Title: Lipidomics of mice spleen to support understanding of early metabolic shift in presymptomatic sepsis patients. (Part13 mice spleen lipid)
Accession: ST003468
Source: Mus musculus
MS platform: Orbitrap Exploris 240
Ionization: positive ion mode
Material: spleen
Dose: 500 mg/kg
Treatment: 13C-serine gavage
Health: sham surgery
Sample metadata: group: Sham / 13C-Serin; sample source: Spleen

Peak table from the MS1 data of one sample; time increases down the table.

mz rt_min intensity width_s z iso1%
729.230 6.31 2.9e5 7 - -
744.260 6.32 2.3e6 7 1 70
728.232 6.32 3.8e5 6 - -
890.575 6.33 2.4e5 5 1 56
729.122 6.34 2.2e5 6 1 60
760.463 6.34 2.1e5 10 - -
864.228 6.35 1.3e6 5 1 85
912.197 6.35 1.0e6 7 1 87
819.173 6.35 9.2e5 6 1 72
940.229 6.35 5.9e5 6 1 54
804.551 6.35 4.5e5 7 1 55
724.514 6.35 4.3e5 5 1 46
739.526 6.35 4.3e5 5 - -
801.161 6.35 3.0e5 6 - -
858.130 6.35 2.6e5 6 1 73
740.547 6.36 1.3e6 6 1 52
681.472 6.36 1.1e6 6 1 45
968.260 6.36 3.3e5 8 1 82
841.154 6.36 3.2e5 7 1 71
810.601 6.37 3.3e5 7 1 62
879.242 6.37 2.3e5 5 1 69
768.552 6.38 1.6e6 7 1 48
987.216 6.38 3.6e5 9 1 80
857.129 6.38 2.6e5 7 - -
986.216 6.39 3.1e5 13 - -
450.431 6.43 9.4e5 7 1 32
856.585 6.45 3.2e5 9 1 59
654.247 6.45 2.8e5 7 - -
522.150 6.46 1.3e6 6 1 42
560.903 6.46 3.2e5 6 2 65
413.299 6.47 2.6e5 9 - -
626.216 6.48 2.6e6 10 1 61
760.201 6.48 1.2e6 6 1 70
892.258 6.48 4.2e5 7 1 89
628.216 6.51 1.0e6 9 1 43
871.570 6.51 5.5e5 10 - -
670.240 6.51 2.3e5 12 1 68
438.379 6.53 2.4e5 61 - -
594.158 6.53 2.3e5 7 - -
297.082 6.53 2.2e5 20 - -
735.242 6.54 8.8e5 8 1 20
770.141 6.54 3.2e5 8 - -
672.174 6.54 3.0e5 7 - -
775.253 6.54 2.2e5 5 - -
690.184 6.54 2.1e5 8 - -
758.276 6.55 2.2e6 7 1 60
593.158 6.55 3.6e5 5 - -
612.164 6.55 3.4e5 8 - -
727.234 6.55 2.9e5 5 - -
512.416 6.55 2.7e5 10 - -
459.362 6.55 2.1e5 6 - -
762.559 6.55 2.1e5 8 - -
475.003 6.56 5.6e5 6 1 44
651.146 6.57 1.8e6 6 1 51
563.074 6.57 1.7e6 7 1 51
579.106 6.57 1.6e6 7 1 47
523.097 6.57 2.3e5 8 - -
734.242 6.58 2.3e6 8 - -
728.230 6.58 2.0e6 6 1 58
716.229 6.58 1.0e6 7 1 61
655.195 6.58 5.8e5 7 1 52
376.396 6.58 5.8e5 3 - -
769.141 6.58 4.6e5 7 - -
888.596 6.58 2.7e5 10 1 54
361.366 6.58 2.1e5 10 - -
792.577 6.59 1.4e6 6 1 52
775.548 6.59 8.4e5 6 1 44
703.279 6.59 3.1e5 7 - -
872.573 6.59 3.1e5 9 - -
845.121 6.59 2.7e5 6 - -
771.139 6.59 2.4e5 7 - -
742.562 6.60 2.4e6 5 1 44
738.507 6.60 4.9e5 7 1 42
339.289 6.60 4.5e5 6 - -
814.539 6.60 3.0e5 12 - -
797.531 6.60 2.5e5 10 - -
719.541 6.60 2.1e5 15 - -
741.560 6.61 4.2e5 5 - -
569.541 6.61 3.0e5 5 - -
718.581 6.61 2.7e5 5 - -
912.197 6.62 1.6e6 22 1 85
798.528 6.62 1.4e6 6 1 53
786.529 6.62 2.6e5 5 - -
835.593 6.62 2.4e5 10 - -
794.570 6.63 2.1e6 8 1 52
730.537 6.63 1.6e6 8 - -
371.241 6.63 4.5e5 16 - -
836.544 6.63 4.2e5 6 1 51
968.259 6.63 3.8e5 6 - -
690.543 6.63 3.4e5 10 - -
338.342 6.63 3.3e5 5 - -
780.510 6.63 3.1e5 7 - -
732.544 6.63 2.4e5 10 - -
772.550 6.63 2.2e5 10 - -
785.579 6.63 2.1e5 5 - -
706.538 6.64 9.2e5 6 1 49
842.591 6.64 5.3e5 8 1 65
812.544 6.64 4.3e5 7 1 55
331.248 6.64 3.4e5 9 - -
746.513 6.66 4.7e5 7 1 42
659.491 6.66 4.5e5 9 2 106
439.997 6.66 2.4e5 6 3 87
858.601 6.67 8.4e5 7 1 58
731.541 6.67 6.5e5 8 - -
718.537 6.67 4.5e5 8 - -
824.543 6.67 4.0e5 6 - -
987.218 6.67 2.6e5 9 - -
815.543 6.67 2.5e5 9 - -
986.217 6.67 2.4e5 8 - -
371.264 6.68 2.3e6 4 2 44
391.778 6.68 3.4e5 4 - -
742.040 6.68 3.2e5 4 - -
282.905 6.68 2.8e5 60 - -
770.530 6.68 2.6e5 7 - -
909.549 6.68 2.5e5 5 - -
887.564 6.68 2.4e5 6 - -
904.592 6.69 1.1e6 6 1 56
716.559 6.69 9.8e5 8 1 45
714.506 6.69 4.0e5 7 1 59
752.521 6.69 3.1e5 7 1 55
627.535 6.69 2.1e5 6 - -
722.548 6.70 2.3e6 3 2 77
730.029 6.70 6.8e5 3 1 62
1000.269 6.70 4.5e5 8 1 91
715.556 6.70 2.5e5 7 - -
1067.841 6.70 2.2e5 3 - -
988.215 6.70 2.2e5 8 - -
780.554 6.71 9.2e5 8 1 58
1067.340 6.71 3.5e5 4 - -
1074.333 6.71 3.2e5 3 2 109
803.496 6.71 2.8e5 7 - -
746.184 6.71 2.5e5 4 - -
769.555 6.71 2.5e5 10 - -
825.547 6.71 2.2e5 10 - -
368.425 6.71 2.2e5 60 - -
1406.143 6.72 1.3e6 4 1 93
696.497 6.72 6.7e5 7 1 51
203.086 6.72 5.9e5 7 - -
787.527 6.73 8.4e5 8 1 39
685.565 6.73 3.4e5 3 - -
916.194 6.73 3.4e5 22 - -
911.565 6.73 2.7e5 5 - -
870.480 6.73 2.6e5 5 - -
413.241 6.73 2.2e5 6 - -
774.546 6.73 2.1e5 9 - -
928.591 6.74 1.3e6 5 1 53
813.532 6.74 2.9e5 5 - -
779.231 6.74 2.4e5 16 - -
242.121 6.74 2.1e5 57 - -
239.149 6.74 2.1e5 32 - -
741.528 6.75 1.3e6 7 1 40
837.200 6.75 1.1e6 7 - -
841.526 6.75 4.1e5 6 1 41
802.492 6.75 3.6e5 8 - -
892.257 6.75 3.5e5 5 1 72
860.451 6.75 2.3e5 4 - -
838.197 6.76 9.6e5 7 1 54
864.230 6.76 5.7e5 6 1 79
801.161 6.76 2.4e5 5 1 76
848.516 6.76 2.1e5 22 - -
836.199 6.78 1.3e6 7 - -
740.522 6.78 9.6e5 9 - -
844.525 6.78 6.0e5 7 1 57
520.225 6.78 3.1e5 7 1 41
855.515 6.78 2.7e5 9 - -
878.242 6.78 2.4e5 4 1 60
640.231 6.80 9.0e5 6 1 64
894.261 6.80 2.4e5 7 - -
828.551 6.81 2.5e6 8 1 55
890.524 6.81 2.9e5 9 - -
422.762 6.83 2.1e5 5 - -
790.576 6.84 4.6e5 9 1 62
940.228 6.85 7.5e5 11 1 74
770.570 6.85 5.4e5 9 - -
772.528 6.86 1.4e6 7 1 44
968.259 6.86 7.2e5 9 1 85
910.218 6.86 4.5e5 19 1 86
954.244 6.86 3.0e5 9 1 94
771.574 6.88 2.4e5 9 1 42
728.521 6.90 6.4e5 9 1 45
943.228 6.90 2.8e5 13 - -
760.200 6.94 4.2e5 7 - -
761.202 6.95 3.4e5 7 - -
762.200 6.95 2.8e5 7 1 50
680.480 6.96 3.9e5 7 1 54
812.543 6.98 2.9e5 8 1 52
986.216 7.00 4.9e5 12 - -
1000.269 7.00 2.1e5 8 1 97
760.629 7.01 2.6e5 8 1 44
737.641 7.02 3.1e5 8 - -
1042.279 7.02 2.2e5 13 1 103
987.217 7.03 4.5e5 13 1 92
854.569 7.03 2.5e5 11 1 54
874.491 7.04 5.5e5 9 1 48
686.219 7.05 1.0e6 9 - -
687.220 7.06 7.3e5 9 1 68
896.474 7.06 2.3e5 7 1 53
858.526 7.07 8.2e5 8 1 53
729.591 7.08 9.0e5 9 1 47
632.400 7.15 2.1e5 8 - -
745.192 7.16 4.4e5 6 - -
445.120 7.16 3.0e5 7 - -
750.216 7.16 2.2e5 6 - -
787.311 7.17 8.3e5 7 1 73
785.286 7.17 5.0e5 6 - -
771.273 7.17 4.3e5 5 - -
355.070 7.17 4.3e5 7 1 30
766.191 7.17 4.2e5 6 - -
429.089 7.17 4.2e5 6 1 38
299.062 7.17 3.1e5 7 - -
804.490 7.17 2.5e5 14 - -
667.177 7.18 1.7e6 6 1 52
800.323 7.18 1.5e6 6 1 63
786.311 7.18 9.7e5 7 - -
765.192 7.18 4.7e5 7 - -
758.277 7.18 3.0e5 6 1 75
818.276 7.18 2.8e5 8 - -
816.264 7.18 2.7e5 8 - -
734.518 7.18 2.7e5 8 1 50
625.299 7.18 2.5e5 6 1 43
297.082 7.18 2.3e5 12 - -
767.187 7.19 3.4e5 6 - -
609.326 7.19 3.3e5 8 - -
816.507 7.19 3.1e5 6 - -
427.252 7.19 3.0e5 8 - -
790.248 7.20 1.0e6 6 1 70
359.029 7.20 3.3e5 7 - -
396.332 7.20 2.2e5 10 - -
604.371 7.20 2.1e5 6 - -
760.200 7.21 1.5e6 8 - -
836.199 7.21 5.8e5 8 1 83
817.266 7.21 3.0e5 4 - -
752.538 7.21 2.9e5 5 - -
767.576 7.21 2.3e5 10 - -
761.201 7.23 1.2e6 7 - -
968.263 7.23 2.2e5 5 - -
762.201 7.24 9.9e5 7 1 51
738.508 7.24 6.6e5 9 - -
818.603 7.24 4.2e5 7 1 46
884.614 7.24 2.9e5 5 - -
910.218 7.24 2.5e5 4 - -
913.204 7.24 2.4e5 4 - -
969.259 7.24 2.3e5 3 - -
864.232 7.24 2.2e5 8 1 73
454.462 7.25 4.1e5 8 - -
740.561 7.25 2.6e5 5 - -
908.606 7.25 2.2e5 3 - -
931.529 7.26 5.4e5 7 - -
993.498 7.26 4.3e5 5 - -
228.105 7.26 2.1e5 63 - -
925.514 7.27 1.0e6 7 1 51
684.498 7.27 2.1e5 4 - -
909.546 7.28 1.9e6 8 1 52
841.623 7.29 7.5e5 8 1 56
742.577 7.29 7.2e5 8 1 55
932.623 7.29 6.8e5 7 - -
840.624 7.29 6.6e5 10 - -
762.529 7.30 7.2e5 8 1 53
227.450 7.30 3.9e5 9 - -
754.536 7.31 2.4e6 16 - -
793.558 7.31 1.1e6 6 2 135
783.450 7.31 8.5e5 8 - -
1184.331 7.31 6.9e5 3 2 124
771.514 7.31 3.7e5 11 - -
859.602 7.32 2.1e6 7 1 28
801.544 7.32 1.5e6 7 2 72
866.524 7.32 1.4e6 9 1 45
786.504 7.32 1.1e6 8 1 49
930.609 7.32 1.1e6 8 1 51
872.539 7.32 1.0e6 8 - -
855.662 7.32 8.8e5 5 1 41
729.590 7.32 5.2e5 8 - -
756.550 7.32 3.5e5 13 - -
283.175 7.32 2.7e5 9 - -
1193.328 7.33 8.3e5 5 - -
1218.327 7.33 6.7e5 5 2 142
805.603 7.33 3.7e5 5 - -
203.086 7.34 1.3e6 7 - -
836.035 7.34 5.0e5 8 - -
1219.834 7.34 4.6e5 7 - -
389.397 7.34 3.4e5 106 - -
482.405 7.34 3.0e5 12 - -
805.050 7.36 1.1e6 6 - -
410.762 7.36 9.6e5 8 2 50
755.537 7.36 9.4e5 16 - -
863.290 7.36 5.5e5 4 1 52
889.525 7.36 5.5e5 8 - -
934.514 7.36 4.8e5 8 1 75
1193.827 7.36 4.6e5 6 - -
862.289 7.36 4.5e5 5 - -
941.545 7.36 4.1e5 8 - -
888.514 7.36 2.9e5 11 - -
475.742 7.36 2.8e5 8 - -
331.248 7.36 2.4e5 6 - -
770.512 7.37 5.9e5 12 - -
873.544 7.37 5.4e5 6 - -
966.528 7.37 4.6e5 4 - -
768.591 7.38 1.3e6 9 1 61
938.533 7.38 6.7e5 10 - -
736.569 7.38 2.2e5 3 - -
282.905 7.38 2.2e5 12 - -
496.421 7.39 2.1e5 12 - -
723.517 7.40 2.6e5 7 - -
722.513 7.43 6.1e5 9 - -
628.194 7.44 2.5e5 21 1 45
659.528 7.46 1.3e6 7 1 44
586.439 7.46 8.0e5 6 1 38
680.481 7.48 6.5e5 7 1 53
865.650 7.48 2.7e5 9 - -
607.391 7.48 2.6e5 7 - -
652.450 7.48 2.2e5 5 - -
754.575 7.49 5.3e5 8 - -
631.497 7.49 3.2e5 6 - -
222.113 7.49 2.3e5 20 - -
816.263 7.51 2.2e6 7 1 72
893.258 7.51 4.5e5 6 - -
577.519 7.51 4.2e5 9 1 45
892.539 7.51 4.2e5 18 1 62
866.643 7.51 2.9e5 5 - -
873.160 7.52 1.9e6 6 1 79
858.186 7.52 1.6e6 6 1 83
766.562 7.52 1.1e6 8 1 46
880.590 7.52 5.2e5 7 1 55
727.572 7.52 4.1e5 7 - -
689.217 7.52 3.5e5 8 - -
788.233 7.52 3.4e5 7 1 57
609.593 7.52 3.4e5 5 - -
867.241 7.52 3.3e5 6 1 76
703.214 7.52 2.9e5 10 - -
892.260 7.52 2.9e5 5 - -
755.579 7.52 2.7e5 9 - -
801.161 7.52 2.5e5 5 - -
297.082 7.52 2.2e5 11 - -
857.184 7.53 1.7e6 8 - -
558.486 7.53 8.4e5 6 1 56
879.244 7.53 6.6e5 8 - -
878.244 7.53 6.4e5 6 - -
736.584 7.53 2.2e5 5 - -
842.154 7.53 2.1e5 5 - -
836.198 7.54 2.2e6 7 - -
536.504 7.54 1.5e6 7 1 40
850.492 7.54 5.2e5 8 - -
912.200 7.54 3.3e5 6 1 82
818.194 7.55 2.3e6 7 1 71
837.200 7.55 2.0e6 7 1 81
518.493 7.55 1.1e6 6 1 41
687.219 7.55 8.7e5 10 - -
574.460 7.55 2.9e5 7 - -
834.529 7.56 1.1e6 7 1 46
864.230 7.56 7.4e5 9 1 64
821.180 7.56 4.8e5 4 - -
722.554 7.57 2.5e6 7 1 45
846.540 7.57 1.2e6 9 1 70
688.217 7.57 7.1e5 10 - -
774.543 7.57 3.5e5 6 - -
468.389 7.57 3.3e5 25 - -
614.484 7.57 2.8e5 10 - -
202.149 7.57 2.6e5 7 - -
702.494 7.57 2.4e5 9 - -
627.534 7.57 2.2e5 3 - -
700.573 7.58 2.4e6 7 1 56
686.219 7.58 1.6e6 10 - -
738.529 7.58 5.2e5 7 1 50
832.659 7.58 3.3e5 8 - -
788.541 7.58 3.0e5 7 - -
857.130 7.58 2.8e5 7 - -
720.553 7.59 1.3e6 9 1 39
818.606 7.59 9.3e5 9 1 54
851.495 7.59 4.0e5 7 - -
682.563 7.59 3.1e5 5 - -
570.457 7.59 2.9e5 11 - -
227.448 7.59 2.8e5 5 - -
770.563 7.59 2.5e5 7 - -
759.502 7.61 1.0e6 9 - -
398.762 7.61 9.2e5 9 2 43
777.542 7.61 7.6e5 7 2 82
817.623 7.61 5.0e5 10 - -
802.549 7.61 3.6e5 6 - -
799.531 7.61 2.8e5 7 - -
526.432 7.61 2.6e5 37 - -
781.055 7.62 9.7e5 5 - -
1156.826 7.62 5.1e5 5 - -
1182.330 7.62 4.2e5 5 2 123
878.520 7.62 4.1e5 8 - -
304.300 7.62 3.5e5 12 - -
528.410 7.62 3.2e5 13 - -
227.452 7.62 2.4e5 13 - -
424.363 7.62 2.3e5 19 - -
769.557 7.63 9.7e5 5 2 59
203.086 7.63 8.2e5 12 - -
910.511 7.63 5.3e5 10 - -
811.542 7.63 4.0e5 9 - -
816.622 7.63 4.0e5 10 - -
791.248 7.63 3.1e5 9 - -
747.258 7.63 3.1e5 10 - -
713.198 7.63 2.5e5 6 - -
463.741 7.63 2.4e5 9 - -
856.585 7.63 2.3e5 7 - -
842.522 7.64 1.1e6 11 1 50
848.543 7.64 1.0e6 9 1 42
